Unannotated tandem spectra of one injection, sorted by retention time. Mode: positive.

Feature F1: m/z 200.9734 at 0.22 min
-----
Peak: 70.0654, Intensity: 42
Peak: 84.9598, Intensity: 168
Peak: 94.0264, Intensity: 46
Peak: 112.0370, Intensity: 64
Peak: 113.0209, Intensity: 93
Peak: 128.1435, Intensity: 33
Peak: 134.9990, Intensity: 67
Peak: 143.0317, Intensity: 999
Peak: 162.9937, Intensity: 56
Peak: 172.9783, Intensity: 56
Peak: 179.9904, Intensity: 68
Peak: 190.9890, Intensity: 257
Peak: 191.9897, Intensity: 59
Peak: 192.9865, Intensity: 42
Peak: 200.9734, Intensity: 134
-----

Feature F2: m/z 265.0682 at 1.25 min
-----
Peak: 86.0967, Intensity: 70
Peak: 92.9069, Intensity: 72
Peak: 122.0715, Intensity: 171
Peak: 265.0682, Intensity: 999
-----

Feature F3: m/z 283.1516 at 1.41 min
-----
Peak: 52.0350, Intensity: 42
Peak: 89.9694, Intensity: 56
Peak: 113.9927, Intensity: 64
Peak: 144.1643, Intensity: 52
Peak: 155.9598, Intensity: 56
Peak: 164.9204, Intensity: 149
Peak: 164.9302, Intensity: 101
Peak: 205.0263, Intensity: 58
Peak: 251.0660, Intensity: 59
Peak: 283.1516, Intensity: 999
-----

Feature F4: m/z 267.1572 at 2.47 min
-----
Peak: 52.9277, Intensity: 20
Peak: 57.9155, Intensity: 24
Peak: 70.0654, Intensity: 68
Peak: 73.0651, Intensity: 32
Peak: 89.0597, Intensity: 27
Peak: 91.8876, Intensity: 34
Peak: 95.0491, Intensity: 28
Peak: 109.0650, Intensity: 76
Peak: 111.0808, Intensity: 32
Peak: 112.0872, Intensity: 47
Peak: 123.0803, Intensity: 29
Peak: 149.0511, Intensity: 25
Peak: 149.0965, Intensity: 46
Peak: 173.0961, Intensity: 37
Peak: 183.2103, Intensity: 26
Peak: 187.0965, Intensity: 27
Peak: 206.0037, Intensity: 30
Peak: 209.0785, Intensity: 41
Peak: 209.1172, Intensity: 43
Peak: 223.8178, Intensity: 27
Peak: 249.1118, Intensity: 64
Peak: 249.1475, Intensity: 51
Peak: 267.1567, Intensity: 999
-----

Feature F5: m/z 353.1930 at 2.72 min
-----
Peak: 52.9794, Intensity: 42
Peak: 55.9259, Intensity: 33
Peak: 72.0410, Intensity: 38
Peak: 115.9973, Intensity: 44
Peak: 259.9306, Intensity: 44
Peak: 279.0764, Intensity: 42
Peak: 297.2679, Intensity: 50
Peak: 353.1931, Intensity: 999
-----

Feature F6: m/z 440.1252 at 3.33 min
-----
Peak: 90.9766, Intensity: 40
Peak: 135.0555, Intensity: 93
Peak: 136.0761, Intensity: 59
Peak: 166.0197, Intensity: 55
Peak: 204.0635, Intensity: 34
Peak: 205.0716, Intensity: 46
Peak: 205.0974, Intensity: 999
Peak: 206.1011, Intensity: 107
Peak: 236.0352, Intensity: 274
Peak: 440.1251, Intensity: 587
-----

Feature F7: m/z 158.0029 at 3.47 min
-----
Peak: 55.9349, Intensity: 109
Peak: 72.0810, Intensity: 60
Peak: 72.9374, Intensity: 43
Peak: 78.9972, Intensity: 145
Peak: 88.9684, Intensity: 41
Peak: 90.9476, Intensity: 43
Peak: 90.9767, Intensity: 165
Peak: 97.0077, Intensity: 430
Peak: 98.0965, Intensity: 45
Peak: 106.9920, Intensity: 830
Peak: 107.9505, Intensity: 30
Peak: 113.9639, Intensity: 209
Peak: 125.0028, Intensity: 999
Peak: 128.9510, Intensity: 206
Peak: 131.9745, Intensity: 104
Peak: 135.9456, Intensity: 79
Peak: 146.9615, Intensity: 62
-----

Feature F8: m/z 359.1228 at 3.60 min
-----
Peak: 95.0855, Intensity: 30
Peak: 99.0441, Intensity: 37
Peak: 109.0451, Intensity: 116
Peak: 109.1013, Intensity: 31
Peak: 110.0483, Intensity: 30
Peak: 121.1013, Intensity: 32
Peak: 139.0755, Intensity: 38
Peak: 149.0762, Intensity: 999
Peak: 150.0795, Intensity: 294
Peak: 192.0392, Intensity: 390
Peak: 193.0425, Intensity: 79
Peak: 209.1173, Intensity: 67
Peak: 236.1279, Intensity: 86
Peak: 295.1906, Intensity: 53
Peak: 359.1216, Intensity: 289
-----

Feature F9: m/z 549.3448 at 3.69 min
-----
Peak: 227.1538, Intensity: 39
Peak: 299.1754, Intensity: 428
Peak: 300.1832, Intensity: 999
Peak: 301.1863, Intensity: 202
Peak: 424.2599, Intensity: 35
Peak: 425.2674, Intensity: 76
Peak: 549.3430, Intensity: 109
-----

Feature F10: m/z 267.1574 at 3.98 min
-----
Peak: 61.9218, Intensity: 48
Peak: 80.9479, Intensity: 123
Peak: 83.0854, Intensity: 53
Peak: 90.9765, Intensity: 105
Peak: 93.0699, Intensity: 66
Peak: 107.0858, Intensity: 85
Peak: 125.0960, Intensity: 65
Peak: 131.8968, Intensity: 70
Peak: 165.1272, Intensity: 81
Peak: 223.9321, Intensity: 64
Peak: 234.2510, Intensity: 72
Peak: 250.1787, Intensity: 127
Peak: 260.8751, Intensity: 60
Peak: 267.1566, Intensity: 999
-----

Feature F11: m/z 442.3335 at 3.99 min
-----
Peak: 76.8762, Intensity: 50
Peak: 89.0597, Intensity: 93
Peak: 90.9766, Intensity: 150
Peak: 107.0855, Intensity: 61
Peak: 107.9395, Intensity: 55
Peak: 204.8618, Intensity: 73
Peak: 296.9148, Intensity: 61
Peak: 442.3313, Intensity: 999
-----

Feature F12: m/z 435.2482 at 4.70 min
-----
Peak: 59.0608, Intensity: 80
Peak: 60.0812, Intensity: 83
Peak: 70.9458, Intensity: 57
Peak: 71.9674, Intensity: 52
Peak: 89.0597, Intensity: 121
Peak: 90.9767, Intensity: 177
Peak: 97.0648, Intensity: 71
Peak: 136.1153, Intensity: 56
Peak: 180.1025, Intensity: 86
Peak: 435.2480, Intensity: 999
-----

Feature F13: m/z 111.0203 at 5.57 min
-----
Peak: 72.9374, Intensity: 44
Peak: 77.9990, Intensity: 121
Peak: 87.0041, Intensity: 999
Peak: 88.0043, Intensity: 562
Peak: 89.0020, Intensity: 304
Peak: 96.0093, Intensity: 95
Peak: 97.0095, Intensity: 277
Peak: 98.0073, Intensity: 113
-----

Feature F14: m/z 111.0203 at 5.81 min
-----
Peak: 72.9374, Intensity: 41
Peak: 77.9989, Intensity: 124
Peak: 87.0041, Intensity: 999
Peak: 88.0042, Intensity: 830
Peak: 89.0020, Intensity: 333
Peak: 90.9476, Intensity: 31
Peak: 96.0093, Intensity: 107
Peak: 97.0096, Intensity: 361
Peak: 98.0073, Intensity: 155
-----

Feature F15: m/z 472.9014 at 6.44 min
-----
Peak: 53.9636, Intensity: 48
Peak: 64.9778, Intensity: 999
Peak: 88.9058, Intensity: 65
Peak: 90.9767, Intensity: 173
Peak: 200.9527, Intensity: 862
Peak: 294.1153, Intensity: 70
Peak: 406.1515, Intensity: 69
-----

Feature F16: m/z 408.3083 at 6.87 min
-----
Peak: 81.0186, Intensity: 999
Peak: 81.0702, Intensity: 47
Peak: 89.0597, Intensity: 139
Peak: 90.9766, Intensity: 65
Peak: 91.8883, Intensity: 110
Peak: 94.0263, Intensity: 218
Peak: 108.0416, Intensity: 42
Peak: 122.0578, Intensity: 83
Peak: 136.0734, Intensity: 142
Peak: 150.0890, Intensity: 112
Peak: 150.1774, Intensity: 45
Peak: 163.8355, Intensity: 47
Peak: 164.1047, Intensity: 124
Peak: 175.0087, Intensity: 45
Peak: 178.1201, Intensity: 146
Peak: 184.8895, Intensity: 89
Peak: 186.1319, Intensity: 46
Peak: 192.1362, Intensity: 116
Peak: 195.1228, Intensity: 290
Peak: 206.1519, Intensity: 77
Peak: 221.1748, Intensity: 329
Peak: 236.1620, Intensity: 91
Peak: 248.1622, Intensity: 80
Peak: 250.1775, Intensity: 848
Peak: 251.1808, Intensity: 104
Peak: 266.1725, Intensity: 262
Peak: 309.2047, Intensity: 50
Peak: 394.7205, Intensity: 52
-----

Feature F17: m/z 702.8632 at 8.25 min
-----
Peak: 90.9766, Intensity: 556
Peak: 158.9640, Intensity: 656
Peak: 226.9514, Intensity: 999
Peak: 227.9546, Intensity: 41
Peak: 294.9384, Intensity: 38
Peak: 362.9258, Intensity: 108
-----

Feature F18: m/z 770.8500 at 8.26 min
-----
Peak: 90.9766, Intensity: 560
Peak: 158.9640, Intensity: 605
Peak: 226.9514, Intensity: 999
Peak: 362.9263, Intensity: 121
-----

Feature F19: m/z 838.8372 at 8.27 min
-----
Peak: 90.9766, Intensity: 472
Peak: 158.9641, Intensity: 619
Peak: 226.9514, Intensity: 999
Peak: 362.9261, Intensity: 204
Peak: 430.9126, Intensity: 86
-----

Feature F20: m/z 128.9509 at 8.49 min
-----
Peak: 77.9989, Intensity: 150
Peak: 86.0064, Intensity: 64
Peak: 87.0041, Intensity: 999
Peak: 88.9525, Intensity: 35
Peak: 96.0093, Intensity: 73
Peak: 111.9684, Intensity: 44
Peak: 113.9638, Intensity: 590
-----

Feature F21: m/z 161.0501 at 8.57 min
-----
Peak: 55.9349, Intensity: 109
Peak: 72.0447, Intensity: 67
Peak: 72.9374, Intensity: 92
Peak: 84.9597, Intensity: 247
Peak: 88.9684, Intensity: 70
Peak: 90.9476, Intensity: 72
Peak: 107.9503, Intensity: 45
Peak: 113.9638, Intensity: 208
Peak: 114.9563, Intensity: 103
Peak: 114.9675, Intensity: 50
Peak: 115.9594, Intensity: 44
Peak: 115.9642, Intensity: 64
Peak: 115.9795, Intensity: 50
Peak: 116.9664, Intensity: 87
Peak: 116.9718, Intensity: 82
Peak: 117.9799, Intensity: 155
Peak: 120.0237, Intensity: 126
Peak: 128.9510, Intensity: 280
Peak: 131.9745, Intensity: 150
Peak: 132.9698, Intensity: 152
Peak: 137.9872, Intensity: 48
Peak: 138.0344, Intensity: 999
Peak: 139.0296, Intensity: 118
Peak: 139.9825, Intensity: 285
Peak: 140.0301, Intensity: 160
Peak: 146.9617, Intensity: 79
Peak: 150.9805, Intensity: 48
Peak: 161.0501, Intensity: 195
-----

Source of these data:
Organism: Homo sapiens
Acquired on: Q Exactive
Clinical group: schizophrenia
Method: positive mode, Q Exactive
Material: stool
Dataset: Schizophrenia and aging study
Accession: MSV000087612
